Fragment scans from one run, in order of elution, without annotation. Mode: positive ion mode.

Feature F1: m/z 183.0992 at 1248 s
strong (>30%): 55.9355 56.9436 77.0393
medium (5-30%): 51.9407 67.9357 72.9362 80.9768 96.9356 97.9667 115.0518

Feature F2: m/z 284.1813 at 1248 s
strong (>30%): 140.0486 167.0580 238.1008
medium (5-30%): 149.0645 166.0516 170.0820 195.0522 238.0884
weak (<5%): 238.1465

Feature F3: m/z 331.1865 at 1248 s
strong (>30%): 91.0517 95.0919 98.9832 176.9882 277.2087 277.2252 285.1205
medium (5-30%): 55.0597 81.0676 161.0560

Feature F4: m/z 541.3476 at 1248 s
strong (>30%): 457.2990 457.3221 469.3136 523.3519 541.3398
medium (5-30%): 162.0893 451.2781 487.3053 487.3230 523.3230

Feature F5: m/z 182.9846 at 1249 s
strong (>30%): 55.9387 56.9448 67.9374 77.0407 97.9664
medium (5-30%): 62.9637 84.9625 96.9398 100.9284 115.0533

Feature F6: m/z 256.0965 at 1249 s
strong (>30%): 115.0591 152.0647 165.0720 167.0801 180.0781 182.0993 210.0802
medium (5-30%): 141.0703 166.0682 228.0929

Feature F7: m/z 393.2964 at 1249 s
strong (>30%): 149.0176 149.0299 277.2214 375.2942
medium (5-30%): 121.0287 150.0279 335.1728

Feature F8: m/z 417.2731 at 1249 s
strong (>30%): 201.0850 275.1797 334.2656 334.2846 353.2102 371.1922 417.2754
medium (5-30%): 161.0980 189.1254 384.0813

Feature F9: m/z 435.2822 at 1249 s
strong (>30%): 147.1169 417.2592 417.2817

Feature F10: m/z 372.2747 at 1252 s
strong (>30%): 73.0478 266.9994 267.9982 356.0721
medium (5-30%): 223.9379 249.9830 250.9724 251.9697 281.0494 282.0559

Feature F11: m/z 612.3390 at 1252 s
strong (>30%): 257.1868 404.2510
medium (5-30%): 120.0797 160.1374 269.0053 330.2220 357.0760 425.1910 566.2778 612.3385

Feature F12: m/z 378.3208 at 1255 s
strong (>30%): 279.2328 342.2256 360.2100 360.2687 360.2783
medium (5-30%): 258.1174 297.2454 324.1996 342.2068 343.2438

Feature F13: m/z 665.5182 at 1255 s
strong (>30%): 279.2314 297.2396
medium (5-30%): 95.0882 243.2127 261.2242 315.2533 333.2650
weak (<5%): 123.1186

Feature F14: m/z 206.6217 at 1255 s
strong (>30%): 56.9668 110.9754 132.9946 153.0168
medium (5-30%): 71.9530 82.9778 123.0086 135.0195 151.0057 159.0937

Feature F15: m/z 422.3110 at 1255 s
strong (>30%): 81.0734 229.1434 279.2351 387.2788
medium (5-30%): 109.1028 161.1357 277.2176 279.2127 295.2285 297.2519

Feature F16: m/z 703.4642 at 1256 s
strong (>30%): 371.2072
medium (5-30%): 335.1835 353.1996

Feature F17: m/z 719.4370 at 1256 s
strong (>30%): 387.1838 719.4462
medium (5-30%): 257.0481 333.1608 351.1615 369.1556 369.1769 561.3148
weak (<5%): 349.1470 377.2335

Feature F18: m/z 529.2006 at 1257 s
strong (>30%): 529.2036
medium (5-30%): 511.3135
weak (<5%): 237.0805 367.1736 371.2081 379.3337 393.1649 469.1837 483.2100 511.2497

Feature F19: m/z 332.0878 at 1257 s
strong (>30%): 81.0729 286.1435
medium (5-30%): 98.9858 152.0100 156.8962 181.1183
weak (<5%): 119.0799

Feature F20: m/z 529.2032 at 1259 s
strong (>30%): 529.2087
medium (5-30%): 170.0996 483.1922
weak (<5%): 121.0700 427.1651

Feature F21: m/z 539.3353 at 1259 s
strong (>30%): 455.2741 503.3048 521.3289 539.3285
medium (5-30%): 174.0789 328.2398 455.2997 485.3102 485.3351 521.3115

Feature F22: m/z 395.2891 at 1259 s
strong (>30%): 377.2765 395.2847
medium (5-30%): 70.0683 143.0848 304.2247 330.2372 348.2569 359.2720 377.2285 378.2559

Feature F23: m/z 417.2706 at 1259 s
strong (>30%): 417.2750
medium (5-30%): 70.0645 334.2758 335.1938 353.2043 371.2205 381.2869 399.3273
weak (<5%): 235.0900 399.3037

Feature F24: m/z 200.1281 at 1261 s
strong (>30%): 55.9363 84.0840 126.0970 182.1125 200.1316
medium (5-30%): 72.0811 72.9387 154.0811 154.0933 156.1057

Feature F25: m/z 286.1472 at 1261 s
strong (>30%): 136.0751 192.1364 240.1392
medium (5-30%): 67.0560 79.0564 95.0849 124.0738 150.0904 174.1317 238.1418

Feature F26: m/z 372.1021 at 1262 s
strong (>30%): 251.9677 267.0018 268.0001 356.0744
medium (5-30%): 73.0487 249.9885 250.9668 265.0276 281.0381 282.0490

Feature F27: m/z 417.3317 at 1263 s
strong (>30%): 334.2783 363.3002 399.3268 417.3315
medium (5-30%): 70.0668 259.2079 316.2596 381.3066 381.3202 400.2960

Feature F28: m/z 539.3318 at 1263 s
strong (>30%): 455.2881 503.3066 521.3149 539.3333
medium (5-30%): 148.0791 151.0761 178.0897 467.2852 467.3110 485.2982

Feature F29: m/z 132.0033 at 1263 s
strong (>30%): 56.0558 62.9861 86.0975
medium (5-30%): 55.9383 60.9898 62.9339 69.0746 71.0734 72.9385 90.9023

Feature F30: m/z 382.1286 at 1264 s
strong (>30%): 244.0971
medium (5-30%): 188.1040 215.0944 216.1010 382.1323

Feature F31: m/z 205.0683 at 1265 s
strong (>30%): 87.0444 149.0260
medium (5-30%): 57.0737 65.0451 77.0411 93.0679 95.0890 107.0931 135.1210 145.0665

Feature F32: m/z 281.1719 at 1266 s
strong (>30%): 151.0281 248.9887 265.0214 281.1741
medium (5-30%): 79.0548 150.0170 191.0052 205.0188 207.0364 265.0334

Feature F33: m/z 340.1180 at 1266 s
strong (>30%): 115.0564 141.0709 169.0640 197.0632
medium (5-30%): 70.0669 114.0536 181.0704
weak (<5%): 197.0519

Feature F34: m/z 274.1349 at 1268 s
strong (>30%): 201.0451
medium (5-30%): 77.0381 171.0432 173.0486 183.0349
weak (<5%): 146.9176 154.0813

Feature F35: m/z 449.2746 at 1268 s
strong (>30%): 137.0434
medium (5-30%): 109.0973 165.1363 295.2155 295.2386 345.0302

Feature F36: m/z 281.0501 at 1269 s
strong (>30%): 150.0228 151.0268 248.9890 265.0127
medium (5-30%): 73.0447 109.1009 114.9451 123.0328 149.0180 186.9693

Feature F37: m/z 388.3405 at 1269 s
strong (>30%): 250.9646 266.9977 355.0694
medium (5-30%): 73.0481 111.0489 129.0543 207.0010 281.0487 307.2202 371.0945

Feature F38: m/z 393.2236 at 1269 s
strong (>30%): 149.1027 375.3041 393.2258
medium (5-30%): 81.0706 149.0240 150.0324 205.1710 347.1857 357.2819
weak (<5%): 205.1625

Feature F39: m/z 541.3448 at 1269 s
strong (>30%): 457.3002 487.3210 505.3383 523.3366
medium (5-30%): 439.2757 439.3044 445.3034 451.2810 469.2922 505.3129

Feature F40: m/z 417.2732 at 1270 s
strong (>30%): 335.1927 353.2062 371.2124
medium (5-30%): 209.0866 211.0641 223.1031 230.1125 237.0237 299.2028
weak (<5%): 335.1688

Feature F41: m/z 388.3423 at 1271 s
strong (>30%): 73.0489 250.9698 266.9991 352.1656 355.0677
medium (5-30%): 129.0551 178.9726 248.9901 265.0236 281.0488

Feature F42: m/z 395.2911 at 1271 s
strong (>30%): 333.2222 377.2453 377.2664 377.2901
medium (5-30%): 72.0793 237.1841 250.1376 349.1695

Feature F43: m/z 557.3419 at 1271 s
strong (>30%): 467.2897 473.2939 473.3087 503.3229 521.3128 539.3402
medium (5-30%): 148.0759 377.1979 485.2926 503.2985

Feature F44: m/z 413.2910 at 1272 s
strong (>30%): 367.1764 372.2028 377.2854 395.2816
medium (5-30%): 341.1100 349.1600 355.2396 395.3017

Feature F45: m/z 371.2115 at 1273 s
strong (>30%): 250.9687 266.9951 335.1875 355.0667 371.2086
medium (5-30%): 73.0490 248.9886 265.0139 281.0479 353.1988

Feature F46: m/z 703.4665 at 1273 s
strong (>30%): 371.2100 703.4650
medium (5-30%): 335.1843 353.2028

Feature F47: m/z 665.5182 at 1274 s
strong (>30%): 279.2281 297.2395
medium (5-30%): 149.1320 195.1414 213.1518 243.2107 261.2261 315.2542 333.2602 333.2786

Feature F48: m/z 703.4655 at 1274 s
strong (>30%): 371.2102 703.4644
medium (5-30%): 335.1909

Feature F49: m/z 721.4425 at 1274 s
strong (>30%): 389.1814 721.4401
medium (5-30%): 270.0781 351.1627 352.1694 369.1570 371.2073 387.1866 388.1856
weak (<5%): 371.1505

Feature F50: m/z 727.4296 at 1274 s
strong (>30%): 395.1850 395.2381 727.4325
medium (5-30%): 355.2463 371.2121 394.2023 395.2134 395.2837 399.2901 709.3978

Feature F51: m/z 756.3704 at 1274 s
strong (>30%): 656.2613 656.2982
medium (5-30%): 371.2106 424.2430 495.1667 510.1846 538.1907 554.1898 556.1896 595.2763

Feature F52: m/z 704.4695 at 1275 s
strong (>30%): 371.2130 372.2115 704.4733
medium (5-30%): 335.1949 336.1917

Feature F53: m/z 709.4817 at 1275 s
strong (>30%): 377.2291
medium (5-30%): 339.2042 339.2224 341.2085 351.2067 355.2487 357.2265 359.2114 377.2761 689.4718

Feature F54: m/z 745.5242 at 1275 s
strong (>30%): 355.2472
medium (5-30%): 377.2364
weak (<5%): 387.1893 413.2102

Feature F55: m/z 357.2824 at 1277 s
strong (>30%): 57.0726 73.0458 87.0469 108.0892 129.0684 186.0109 211.0532 322.2664 339.2892 341.0115

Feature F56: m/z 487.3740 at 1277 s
strong (>30%): 355.2521 397.3209 441.2239 451.3049 487.3809
medium (5-30%): 365.3225

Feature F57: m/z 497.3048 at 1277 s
strong (>30%): 479.2852

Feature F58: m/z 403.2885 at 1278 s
strong (>30%): 72.0855 350.3062 368.3196 385.3454
medium (5-30%): 91.0554 95.0878 135.1097 141.1216 149.1291 385.3622

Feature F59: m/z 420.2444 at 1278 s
strong (>30%): 149.0234 277.2180
medium (5-30%): 150.0280

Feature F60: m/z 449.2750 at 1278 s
strong (>30%): 137.0453
weak (<5%): 432.1377

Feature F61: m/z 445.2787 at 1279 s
strong (>30%): 277.2035 295.2295 341.0204
medium (5-30%): 73.0466 95.0857 147.0610 155.1121 163.1114 295.2428
weak (<5%): 295.2033

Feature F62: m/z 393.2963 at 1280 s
strong (>30%): 149.0212 234.1439 311.1691
medium (5-30%): 86.0984 86.1080 150.0244 151.0263 171.1168 261.1466 375.2119

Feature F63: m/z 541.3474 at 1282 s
strong (>30%): 439.2944 457.3030 469.3062 523.3372 541.3497
medium (5-30%): 150.0927 487.3055 487.3282 505.3303 523.3536

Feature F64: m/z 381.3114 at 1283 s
strong (>30%): 72.0819 346.2877 363.2466 363.3045
medium (5-30%): 69.0728 81.0719 149.1349 189.0078 229.1959 381.3064

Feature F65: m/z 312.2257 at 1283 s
strong (>30%): 79.0566 81.0717 82.0762 276.1916 294.2107
medium (5-30%): 93.0700 95.0918 146.1000 149.0246 160.1204

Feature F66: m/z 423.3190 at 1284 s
strong (>30%): 423.3190
medium (5-30%): 280.2238 331.1339 333.1477 333.1742 351.1651 369.1700 377.2253 387.1624 387.1927

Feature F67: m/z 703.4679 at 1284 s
strong (>30%): 371.2095 703.4655
medium (5-30%): 335.1866 353.2011

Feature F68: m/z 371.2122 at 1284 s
strong (>30%): 250.9668 266.9991 335.1892 371.2111
medium (5-30%): 73.0492 248.9891 265.0235 281.0500 353.1989 355.0681

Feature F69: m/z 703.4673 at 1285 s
strong (>30%): 371.2107 703.4639
medium (5-30%): 335.1903 353.2013

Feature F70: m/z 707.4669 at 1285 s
strong (>30%): 375.2073 707.4637
medium (5-30%): 339.1805 371.2161 373.2179

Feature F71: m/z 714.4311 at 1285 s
strong (>30%): 714.4355
medium (5-30%): 364.1674 380.1566 381.2592 382.1766 382.2907 678.4041
weak (<5%): 355.2519 382.2636 386.1668

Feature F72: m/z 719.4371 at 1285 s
strong (>30%): 387.1808 719.4387
medium (5-30%): 286.0843 333.1487 351.1596 369.1691 386.1772
weak (<5%): 349.1471

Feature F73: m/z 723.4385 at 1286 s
strong (>30%): 391.1803 723.4335
medium (5-30%): 371.1563 390.1891

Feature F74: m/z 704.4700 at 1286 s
strong (>30%): 371.2089 372.2140 704.4627
medium (5-30%): 336.1945
weak (<5%): 335.1890

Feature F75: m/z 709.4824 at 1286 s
strong (>30%): 377.2269
medium (5-30%): 339.2104 355.2442 357.2195 689.4808 709.4722

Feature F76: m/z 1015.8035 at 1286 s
strong (>30%): 279.2337 297.2459 315.2479 333.2631 334.2650 666.5230
medium (5-30%): 280.2334 298.2486 316.2527 665.5188

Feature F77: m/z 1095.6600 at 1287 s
strong (>30%): 762.3929 763.3924
medium (5-30%): 330.0493 431.1433
weak (<5%): 662.2896

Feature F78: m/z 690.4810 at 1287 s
strong (>30%): 339.2104 340.2154 358.2310 690.4799
medium (5-30%): 304.1909 322.2041 355.2501 356.2511 357.2254 357.2495

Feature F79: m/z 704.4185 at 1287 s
strong (>30%): 371.2106 372.2134
medium (5-30%): 335.1865 336.1914 354.2012
weak (<5%): 353.1986

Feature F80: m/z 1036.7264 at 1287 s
strong (>30%): 371.2061 703.4650 704.4703
medium (5-30%): 372.2178

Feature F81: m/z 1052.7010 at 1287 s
strong (>30%): 387.1828 388.1830 720.4411
medium (5-30%): 719.4050 719.4286 719.4672

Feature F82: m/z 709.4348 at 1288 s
strong (>30%): 377.2274
medium (5-30%): 339.2115 355.2475 357.2234 689.4735

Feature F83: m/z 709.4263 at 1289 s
strong (>30%): 377.2284
medium (5-30%): 339.2105 355.2448 357.2207 689.4824

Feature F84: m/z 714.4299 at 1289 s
strong (>30%): 714.4272
medium (5-30%): 355.2356 356.2458 380.1685 381.2558 382.1778 382.2014 382.2799 386.1712
weak (<5%): 389.1903

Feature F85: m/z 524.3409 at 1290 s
strong (>30%): 440.2956 470.3104 524.3469
medium (5-30%): 150.0933 151.0774 343.2491 439.3076 488.3172 506.3171 506.3441

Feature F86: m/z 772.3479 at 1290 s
strong (>30%): 439.1986 572.1927 672.2520 726.4573
medium (5-30%): 355.2294 355.2520 440.2061 580.0254 654.2521 672.2783

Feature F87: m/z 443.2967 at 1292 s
strong (>30%): 443.2970
medium (5-30%): 133.1045 351.1766 379.2083 383.2920 397.1734 397.2128 425.3145
weak (<5%): 70.0693 72.0843

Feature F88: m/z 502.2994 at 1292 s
strong (>30%): 502.2990
medium (5-30%): 246.1016 274.1156 365.9402 456.1773
weak (<5%): 132.1018 246.1197 371.2044

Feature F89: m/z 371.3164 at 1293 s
strong (>30%): 250.9671 266.9973 355.0663
medium (5-30%): 73.0477 133.0116 222.9353 248.9856 265.0245 268.9751 281.0506

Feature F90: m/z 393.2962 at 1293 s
strong (>30%): 393.2993
medium (5-30%): 149.0236 150.0205 151.0290
weak (<5%): 197.0901

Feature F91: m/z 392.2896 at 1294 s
strong (>30%): 149.0212 150.0269
medium (5-30%): 121.0320

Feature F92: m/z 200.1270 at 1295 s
strong (>30%): 55.9379 68.0568 72.9393 81.0381 84.0826 126.0903 158.9647 182.1242
medium (5-30%): 70.0665 71.9291

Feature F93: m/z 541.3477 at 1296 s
strong (>30%): 439.2966 457.3012 487.3132 523.3334 541.3431
medium (5-30%): 150.0898 451.2927 469.2902 469.3133 505.3262

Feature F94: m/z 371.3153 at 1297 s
strong (>30%): 73.0481 250.9673 266.9982 335.1875 355.0671
medium (5-30%): 222.9356 248.9897 265.0219 281.0503 353.1947

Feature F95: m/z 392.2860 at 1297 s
strong (>30%): 149.0231 150.0279
medium (5-30%): 121.0286

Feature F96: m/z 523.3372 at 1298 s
strong (>30%): 439.2970 523.3359
medium (5-30%): 150.0900 342.2402 371.2127 451.2924 469.3136 487.3154 505.3207 505.3436

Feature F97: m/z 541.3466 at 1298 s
strong (>30%): 439.2943 457.3059 487.3174 523.3397 541.3511
medium (5-30%): 150.0909 344.2564 451.2881 451.3102 469.3067

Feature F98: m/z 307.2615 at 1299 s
strong (>30%): 56.9645 69.0722 77.0401 91.0582 115.0559 141.0665 141.0774 163.0402 205.0765
medium (5-30%): 123.1165

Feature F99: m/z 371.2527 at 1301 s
strong (>30%): 73.0494 250.9687 266.9992 335.1905 353.2028 355.0714
medium (5-30%): 223.1018 248.9870 265.0241 281.0514

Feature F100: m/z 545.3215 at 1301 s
strong (>30%): 425.2671 545.3265
medium (5-30%): 371.2013 383.2733 387.2033 409.1579
weak (<5%): 371.2301 499.1783 509.3000

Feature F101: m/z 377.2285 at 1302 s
strong (>30%): 303.1837 321.1993 323.1952 339.2071 341.2114 377.2256
medium (5-30%): 253.1205 267.1315 359.2016 359.2341

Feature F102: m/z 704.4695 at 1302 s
strong (>30%): 371.2121 372.2140 704.4691
medium (5-30%): 335.1895 336.1946
weak (<5%): 353.1977 354.2041

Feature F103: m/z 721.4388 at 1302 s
strong (>30%): 389.1844 721.4373
medium (5-30%): 351.1619 369.1548 370.1705 371.1727 387.1857 388.1824
weak (<5%): 353.1640

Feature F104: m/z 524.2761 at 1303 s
strong (>30%): 440.2928 506.3265
medium (5-30%): 371.2186 372.2119 439.2932 440.3197 452.2969 470.3120 488.3127 524.2792

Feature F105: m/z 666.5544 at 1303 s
strong (>30%): 279.2325 280.2340 297.2425 298.2440 333.2641 334.2668
medium (5-30%): 244.2170 262.2240 315.2539 316.2506

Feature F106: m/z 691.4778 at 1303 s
strong (>30%): 303.1984 321.1942 322.2244 340.2119 357.2177 358.2271 691.4794
medium (5-30%): 339.2098 341.2148 356.2490

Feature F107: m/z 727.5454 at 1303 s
strong (>30%): 395.2905
medium (5-30%): 279.2310 330.2398 359.2801 371.2072 377.2819 395.1700 395.2427
weak (<5%): 395.2064

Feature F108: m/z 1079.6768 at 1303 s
strong (>30%): 727.4328 747.4210
medium (5-30%): 725.4639 727.3996
weak (<5%): 747.3702

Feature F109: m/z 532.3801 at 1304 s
strong (>30%): 236.1488
medium (5-30%): 227.0415 371.1924 532.3792

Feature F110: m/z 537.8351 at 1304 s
strong (>30%): 371.2068
medium (5-30%): 223.1119 281.0443 283.0500 326.9588 336.1884 339.2130 372.2073
weak (<5%): 505.1194

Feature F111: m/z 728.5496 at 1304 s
strong (>30%): 378.2835 395.2916 396.2884
medium (5-30%): 360.2679 361.2560 377.2746 377.2913 395.2467 674.3911 710.4255

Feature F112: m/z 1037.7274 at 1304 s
strong (>30%): 704.4546 705.4690
medium (5-30%): 371.1989 371.2189 372.1937 372.2136 703.4296 703.4685 705.5182

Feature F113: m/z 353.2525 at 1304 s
strong (>30%): 167.0790 223.1017 317.1797 335.1900 336.1944
medium (5-30%): 81.0709 119.0186 209.0916 225.0788 335.2057

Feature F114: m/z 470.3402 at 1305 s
strong (>30%): 372.2067
medium (5-30%): 121.0637 121.0706 138.0901 227.0387 268.0653 394.2694 470.3417
weak (<5%): 199.0496

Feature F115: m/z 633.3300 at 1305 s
strong (>30%): 355.2455
medium (5-30%): 633.3381
weak (<5%): 301.0740

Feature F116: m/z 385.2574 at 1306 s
strong (>30%): 109.0636 109.1035 147.1214 237.0534 267.0650 267.0722 277.2112 349.1784 350.2995
medium (5-30%): 69.0702

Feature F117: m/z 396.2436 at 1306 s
strong (>30%): 331.2477 360.2715 378.2847
medium (5-30%): 70.0675 189.1295 246.1900 274.1913 361.2459 361.2640 396.2433

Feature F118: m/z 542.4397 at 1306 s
strong (>30%): 440.2782 455.1638 458.2931 458.3191 470.3149 488.3241 524.3248 524.3443
medium (5-30%): 228.1844 440.3024

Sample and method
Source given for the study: vinegar
Mass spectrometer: Agilent 5977B,  TripleTOF5600
Material: commercial vinegar
Study: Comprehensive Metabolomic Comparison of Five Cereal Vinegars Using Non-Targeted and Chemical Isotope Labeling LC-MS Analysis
